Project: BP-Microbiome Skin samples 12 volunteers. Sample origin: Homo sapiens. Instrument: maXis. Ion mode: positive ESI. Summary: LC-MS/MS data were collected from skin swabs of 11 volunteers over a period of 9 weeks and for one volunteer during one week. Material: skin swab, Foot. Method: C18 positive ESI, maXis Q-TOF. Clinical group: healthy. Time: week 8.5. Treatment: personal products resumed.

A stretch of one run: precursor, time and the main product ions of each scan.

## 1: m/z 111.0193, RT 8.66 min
97.011 99
98.017 44
99.862 6
100.006 47
106.011 49
107.014 56
109.017 100

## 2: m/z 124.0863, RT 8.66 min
75.060 14
124.086 100

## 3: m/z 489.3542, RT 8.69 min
121.105 24
133.086 15
182.960 21
209.149 15
226.890 16
233.115 100
234.117 19
245.188 14
284.810 26
313.819 15
395.797 16
408.816 15
409.246 19
410.747 27
411.388 21
427.807 16
473.263 14
473.324 16
474.817 15
487.373 17
487.818 13
489.356 95

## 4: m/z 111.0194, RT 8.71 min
97.006 100

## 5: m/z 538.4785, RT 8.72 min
95.050 37
115.068 33
115.110 47
125.031 42
162.901 31
200.971 30
225.109 30
249.218 55
264.273 100
266.240 48
270.729 37
284.813 30
285.814 31
294.278 34
342.776 30
375.179 33
475.723 31
493.463 43
494.404 31
494.931 37
520.513 32
538.483 75

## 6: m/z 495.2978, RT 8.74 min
139.111 29
149.130 20
158.967 24
184.885 22
225.147 31
289.286 24
289.895 22
291.922 23
313.780 21
328.813 14
347.314 29
359.866 22
381.334 17
408.743 17
449.392 16
453.367 17
472.226 13
489.475 15
492.369 16
493.353 23
493.366 22
495.298 100

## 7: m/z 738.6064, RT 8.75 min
145.128 61
168.046 64
214.144 88
223.133 50
226.950 46
233.125 60
233.179 68
270.255 48
281.238 48
320.183 45
337.102 52
342.268 50
352.196 58
376.748 50
430.302 45
692.701 53
734.453 46
735.479 100
735.892 58
736.527 45
736.645 55
736.680 65

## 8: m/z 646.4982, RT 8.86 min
89.060 38
97.099 30
171.094 29
181.945 29
184.889 30
199.101 43
205.104 39
252.880 29
269.240 31
283.264 100
284.256 30
297.821 33
309.275 29
335.290 37
342.776 31
363.201 33
382.947 50
405.867 32
475.342 30
485.323 39
527.337 29
576.374 32

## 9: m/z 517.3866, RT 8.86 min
124.073 32
184.890 37
186.931 34
190.899 50
208.922 52
211.043 40
235.123 46
259.149 43
261.144 100
262.144 31
378.150 45
381.831 42
390.759 35
392.348 33
414.378 35
451.443 36
468.712 52
469.814 33
514.414 31
514.537 32
515.340 41
515.398 35

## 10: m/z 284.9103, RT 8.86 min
80.945 51
140.067 43
173.112 65
198.961 45
210.884 51
216.919 53
218.853 33
235.895 35
251.163 63
254.834 34
261.896 100
263.881 60
280.908 59

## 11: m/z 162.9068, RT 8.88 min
76.955 96
124.088 63
126.966 100
135.970 71

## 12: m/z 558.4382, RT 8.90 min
95.089 42
104.015 33
135.116 38
163.109 39
185.123 31
197.157 31
231.126 35
248.047 31
263.200 39
283.272 34
284.806 33
310.689 31
352.804 34
380.166 33
441.312 33
446.766 31
475.372 40
491.342 32
506.429 40
522.445 46
522.484 41
558.442 100

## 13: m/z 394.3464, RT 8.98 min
90.977 27
122.101 13
162.908 19
169.040 15
182.892 19
185.891 25
192.903 22
224.072 22
244.833 18
251.166 15
322.249 17
323.259 14
350.161 10
378.107 15
378.327 9
392.261 14
392.769 13
394.342 100

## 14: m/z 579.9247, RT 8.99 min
76.076 52
81.032 86
101.104 50
115.114 61
117.093 45
135.116 74
149.123 44
173.156 82
185.136 51
214.156 55
231.199 52
235.096 44
272.702 56
290.227 84
301.221 51
330.745 47
359.015 48
369.259 46
560.502 69
577.408 96
577.479 100
577.946 54

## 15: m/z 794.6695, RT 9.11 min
107.961 43
124.077 33
164.920 43
178.120 37
211.216 37
255.230 47
256.234 41
269.244 41
281.252 35
283.264 100
285.287 32
293.093 32
307.847 32
311.297 31
344.224 36
350.866 35
685.434 36
730.549 35
791.575 35
791.679 36
792.450 36
794.668 84

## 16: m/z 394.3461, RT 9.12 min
80.945 34
90.978 94
107.083 33
109.062 29
109.100 36
133.968 38
149.022 40
151.092 32
158.962 100
168.034 40
189.006 39
202.137 37
203.927 33
208.908 30
213.128 30
226.949 34
268.123 38
333.168 34
350.278 30
367.213 35
370.807 32
394.345 84

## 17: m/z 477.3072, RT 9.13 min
151.011 26
153.006 40
173.081 26
175.116 31
216.917 27
233.153 34
240.901 36
249.139 28
266.832 24
267.147 33
268.846 29
278.903 24
302.827 30
306.826 44
337.161 33
346.789 28
380.784 24
433.803 28
458.811 27
474.346 42
475.416 28
477.309 100

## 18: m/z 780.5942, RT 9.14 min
111.081 52
115.111 46
116.081 54
117.089 100
133.086 59
143.076 49
166.127 45
174.139 48
184.888 81
203.164 46
216.917 46
232.919 51
234.128 48
283.265 55
289.243 43
365.138 47
480.732 54
546.662 49
583.384 43
643.818 52
663.436 46
667.451 55

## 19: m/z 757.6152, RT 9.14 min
90.982 27
107.965 28
157.110 25
161.138 23
252.874 30
282.811 22
283.262 22
284.810 22
287.113 23
326.960 22
337.818 23
338.114 23
362.925 28
389.252 22
497.381 25
588.517 32
618.508 24
748.002 22
753.664 30
754.492 22
754.601 23
757.621 100

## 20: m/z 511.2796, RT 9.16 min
99.043 42
128.156 54
133.107 49
142.939 100
144.932 39
147.132 41
150.930 39
160.946 35
168.921 36
175.111 37
206.993 34
211.132 98
213.177 34
218.901 36
237.079 39
311.170 50
329.088 36
346.841 39
442.370 33
448.803 42
491.796 44
509.486 37

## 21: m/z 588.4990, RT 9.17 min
107.965 45
115.116 53
140.072 45
173.156 100
185.134 56
187.143 40
213.918 40
255.228 36
276.124 42
318.847 54
330.745 42
335.211 50
390.245 43
392.089 39
394.893 40
395.371 40
449.292 54
468.669 39
554.419 42
555.168 44
576.098 46
588.497 89

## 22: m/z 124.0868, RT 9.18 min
123.092 18
123.120 9
124.042 14
124.088 100
124.117 14

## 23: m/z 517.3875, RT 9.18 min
89.062 38
187.941 18
190.903 96
194.117 20
195.135 29
196.136 23
196.156 36
214.863 17
222.195 25
226.953 29
233.113 24
290.816 17
321.280 18
346.774 22
401.725 17
406.753 21
441.296 20
456.751 17
479.307 19
497.841 23
515.363 45
517.385 100

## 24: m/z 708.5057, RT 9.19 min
164.924 100
238.888 43
283.259 46
290.864 53
328.076 48
383.141 70
402.271 46
439.214 57
440.223 56
495.270 77
497.340 45
588.653 48
601.440 53
659.529 71
664.458 99
671.370 53
688.538 48
705.485 44
706.040 68
706.603 47
706.663 48
708.503 95

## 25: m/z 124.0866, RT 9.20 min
123.056 8
123.089 14
123.967 8
124.039 13
124.087 100
124.146 2

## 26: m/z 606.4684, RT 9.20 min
100.057 36
101.096 68
115.110 78
117.095 48
173.155 100
175.132 63
181.125 38
214.155 35
227.196 81
241.198 41
243.177 94
255.226 50
256.238 38
269.712 41
286.818 49
298.731 38
301.220 38
310.237 36
336.807 37
356.785 40
368.772 43
604.552 79

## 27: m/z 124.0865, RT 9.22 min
122.156 10
124.086 100

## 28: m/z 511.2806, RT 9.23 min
99.041 48
136.086 33
142.937 61
147.120 46
158.964 35
160.940 35
177.107 53
184.890 87
188.077 47
188.907 45
194.999 43
217.808 36
226.947 38
250.791 31
284.803 40
297.818 39
333.996 31
342.868 34
395.734 38
426.804 53
441.287 33
511.285 100

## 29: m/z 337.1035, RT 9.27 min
132.990 37
168.038 40
169.045 35
178.059 43
185.892 30
188.102 29
189.000 27
190.904 32
208.899 41
215.129 26
219.881 32
293.171 27
316.894 37
335.170 45
337.107 100

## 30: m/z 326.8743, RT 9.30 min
88.993 7
90.975 36
120.983 31
158.964 100
161.127 25
184.890 44
217.913 20
230.881 23
251.914 27
257.887 20
261.898 37
269.922 35
279.911 70
280.022 6
281.902 8
286.911 40
325.279 34

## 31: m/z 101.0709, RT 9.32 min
100.509 14
101.071 100
101.293 9
101.356 11

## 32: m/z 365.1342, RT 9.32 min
140.062 26
184.890 50
196.966 50
198.039 33
199.095 47
217.110 24
226.940 30
233.893 22
250.788 29
252.886 30
278.988 39
324.344 39
325.817 26
336.332 54
337.897 34
348.341 41
365.134 100

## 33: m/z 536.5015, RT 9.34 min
123.080 20
140.062 16
152.151 18
180.871 16
184.892 19
190.037 16
280.266 33
280.289 16
282.282 17
290.284 16
298.273 41
301.213 17
303.232 20
308.288 19
336.328 19
384.769 16
518.562 21
519.493 17
520.447 16
520.519 16
534.422 17
536.496 100

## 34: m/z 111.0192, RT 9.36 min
88.003 55
98.008 74
100.012 83
100.858 100
106.013 70
109.015 65

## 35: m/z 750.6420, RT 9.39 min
82.949 25
119.010 16
169.200 17
183.207 15
232.179 16
247.240 16
255.230 31
256.242 20
268.999 16
269.254 24
281.178 16
283.259 70
284.263 21
305.219 21
309.284 16
378.819 18
446.708 21
577.463 18
584.791 16
748.091 15
748.657 24
750.639 100

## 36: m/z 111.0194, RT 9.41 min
100.013 100
106.024 51

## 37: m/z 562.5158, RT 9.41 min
168.038 14
203.175 16
243.838 15
261.156 24
263.243 19
275.130 17
280.264 31
284.800 28
288.934 14
298.272 32
310.272 16
324.287 22
351.893 14
400.734 17
447.044 16
453.727 14
544.500 39
544.613 17
558.503 19
559.866 16
560.379 16
562.518 100

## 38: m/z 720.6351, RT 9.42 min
142.935 17
216.919 17
255.232 27
269.239 21
279.234 16
282.282 25
283.260 100
284.264 42
297.276 30
317.864 18
333.179 21
488.358 15
488.776 16
548.475 19
550.675 16
584.598 16
629.466 19
640.471 16
705.442 16
718.422 16
718.699 17
720.634 60

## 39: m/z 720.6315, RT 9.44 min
109.104 27
125.933 27
140.067 39
183.950 32
215.143 25
245.216 25
252.870 24
255.231 78
283.261 100
297.276 25
297.314 33
298.286 30
309.268 29
313.203 41
366.291 25
412.849 25
552.860 31
641.775 26
649.646 27
650.031 25
719.078 24
720.628 72

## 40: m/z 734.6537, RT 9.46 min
84.880 23
99.043 31
99.113 24
123.118 27
155.185 30
159.100 21
176.040 28
226.956 25
269.246 24
270.263 27
283.263 100
301.203 20
309.173 20
311.290 44
335.272 28
398.781 28
400.768 22
447.270 32
563.640 22
577.491 22
642.732 23
734.652 20

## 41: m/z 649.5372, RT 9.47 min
151.111 23
184.887 21
185.128 21
206.901 27
215.157 30
216.927 24
242.103 22
242.846 21
284.255 25
285.824 26
311.299 30
313.953 22
324.881 20
342.772 19
412.752 20
502.665 21
563.366 30
628.319 24
632.632 23
647.467 40
647.566 24
649.535 100

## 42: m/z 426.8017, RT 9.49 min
80.948 48
90.974 100
94.118 4
110.071 29
149.135 33
158.962 31
162.921 12
163.966 33
184.887 39
186.887 24
233.908 14
244.836 28
252.873 41
256.815 22
258.890 35
312.756 24
312.834 18
365.143 31
367.978 26
407.342 35
407.370 8

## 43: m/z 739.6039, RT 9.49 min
173.117 32
217.963 34
233.918 29
245.107 32
283.260 28
310.293 31
311.288 36
315.286 33
324.011 29
354.299 33
371.254 39
401.294 32
419.887 28
432.743 38
481.307 31
488.780 29
510.243 47
548.666 31
648.896 35
723.525 38
737.627 34
739.606 100

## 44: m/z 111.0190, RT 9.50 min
76.927 70
88.009 84
108.902 14
109.012 100

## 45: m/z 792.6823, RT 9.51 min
101.078 43
117.092 35
127.149 36
158.967 36
170.197 43
179.132 42
219.221 35
226.948 35
251.185 41
281.246 37
283.261 100
284.815 45
296.262 34
309.277 34
311.297 95
312.312 35
320.859 45
530.674 35
611.383 34
663.767 42
790.562 39
790.669 38

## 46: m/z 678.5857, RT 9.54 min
95.083 29
115.074 27
186.885 28
195.108 37
198.990 31
216.923 29
224.269 47
227.202 34
229.196 27
238.157 41
249.945 36
255.228 100
285.270 27
295.254 29
306.951 34
342.771 32
347.785 27
509.095 30
664.447 31
675.484 29
676.483 28
678.582 75

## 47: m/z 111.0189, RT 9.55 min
89.004 66
92.948 41
97.010 78
100.012 100
109.021 66

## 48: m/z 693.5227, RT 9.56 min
117.112 30
177.169 27
190.899 45
197.090 25
240.967 30
254.108 31
272.207 32
283.264 100
284.266 51
291.227 30
311.298 30
348.765 28
350.821 25
415.812 25
472.270 29
490.893 26
656.500 27
682.953 32
691.056 29
691.519 37
691.587 61
693.523 45

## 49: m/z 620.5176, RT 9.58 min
109.102 100
111.117 41
155.177 39
158.128 41
185.128 45
216.924 38
234.922 50
241.785 39
267.176 41
282.824 36
298.876 36
302.820 47
317.167 53
352.812 41
409.773 39
412.361 35
416.871 35
417.784 41
435.908 38
453.714 34
486.748 44
620.523 88

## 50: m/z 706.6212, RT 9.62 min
93.074 20
169.200 26
184.894 23
253.145 22
255.236 98
267.234 21
269.245 44
269.266 21
270.249 20
283.263 100
284.816 21
332.218 26
336.919 20
417.276 19
449.118 23
496.002 20
543.672 22
553.398 18
669.475 20
669.979 20
703.596 20
706.619 62

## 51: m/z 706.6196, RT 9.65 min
89.060 16
133.085 17
136.077 16
178.109 14
213.223 14
244.174 14
255.232 29
256.236 14
268.236 15
269.246 13
270.251 15
272.259 15
281.251 14
283.265 100
284.271 19
297.307 15
301.718 13
364.251 14
386.894 14
637.708 14
704.485 16
706.614 89

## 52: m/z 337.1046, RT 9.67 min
95.093 50
186.891 23
189.112 38
189.774 5
190.907 38
198.149 13
200.949 18
238.145 37
268.878 14
295.172 34
309.898 24
317.911 30
319.277 16
335.138 36
337.107 100

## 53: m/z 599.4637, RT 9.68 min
117.090 71
127.040 65
147.057 92
149.133 74
183.097 66
183.118 67
185.128 85
226.946 68
227.133 62
236.204 81
259.175 62
283.265 72
310.276 67
317.173 94
362.932 88
411.370 100
442.102 67
520.697 70
558.339 68
583.556 72
584.536 87
597.425 76

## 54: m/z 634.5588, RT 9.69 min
114.004 28
205.138 23
215.181 32
226.952 24
227.199 32
255.230 100
256.239 41
267.241 26
282.245 40
283.263 23
299.867 24
311.219 26
350.791 24
352.797 36
362.841 24
362.924 22
399.278 34
498.898 23
501.748 26
631.584 23
632.426 32
634.560 68

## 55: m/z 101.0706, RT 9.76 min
99.010 100

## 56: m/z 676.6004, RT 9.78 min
97.065 13
133.086 12
173.116 12
211.146 11
255.232 63
256.235 25
269.246 21
283.261 100
284.263 30
289.228 11
295.246 12
310.296 12
337.105 13
347.236 12
369.883 12
416.699 13
488.770 14
673.492 20
673.995 12
674.452 14
674.508 15
676.603 23

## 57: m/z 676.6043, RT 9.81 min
166.047 25
177.110 25
217.925 28
243.947 24
255.228 46
269.246 36
283.261 99
309.272 23
313.178 22
336.938 32
402.809 25
468.716 24
472.779 24
497.797 23
504.472 23
645.422 22
655.455 24
671.019 22
673.622 24
674.030 25
674.474 25
676.612 100

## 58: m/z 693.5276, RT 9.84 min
76.073 38
99.081 35
115.113 58
116.117 35
157.123 39
158.962 41
173.157 100
217.149 41
234.143 35
252.119 35
269.711 47
270.220 35
271.208 42
278.727 34
330.749 56
352.801 35
415.813 49
458.853 39
552.722 47
555.099 34
558.847 35
693.525 95

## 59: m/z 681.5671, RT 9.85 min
149.000 13
158.964 10
159.118 13
185.885 10
215.176 11
216.922 13
218.933 17
233.083 11
255.231 13
269.730 10
282.818 10
306.903 11
451.359 14
495.255 14
548.160 11
606.527 13
621.388 12
677.628 10
678.585 28
679.497 12
679.912 12
681.569 100

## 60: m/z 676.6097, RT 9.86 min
113.058 27
133.088 28
158.957 29
200.949 29
216.926 29
255.233 47
269.246 64
270.246 35
282.898 29
283.265 100
284.266 59
284.817 29
291.227 45
315.286 31
352.226 40
476.999 28
506.757 35
628.774 39
657.565 29
673.978 57
674.502 30
676.616 53

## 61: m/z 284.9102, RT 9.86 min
80.945 34
90.977 100
149.053 13
174.861 50
208.995 40
216.923 76
233.903 45
235.900 46
261.896 17
262.899 38
279.909 60
281.896 32

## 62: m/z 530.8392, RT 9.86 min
107.967 36
125.089 38
148.946 49
158.967 68
190.021 30
192.937 37
216.923 24
226.950 100
226.992 26
227.961 41
259.006 40
326.888 38
333.085 40
352.872 25
366.844 39
411.276 35
447.709 30
450.063 32
463.785 30
503.745 31
514.411 45
521.864 36

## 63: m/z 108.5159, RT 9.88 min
108.083 92
108.518 100
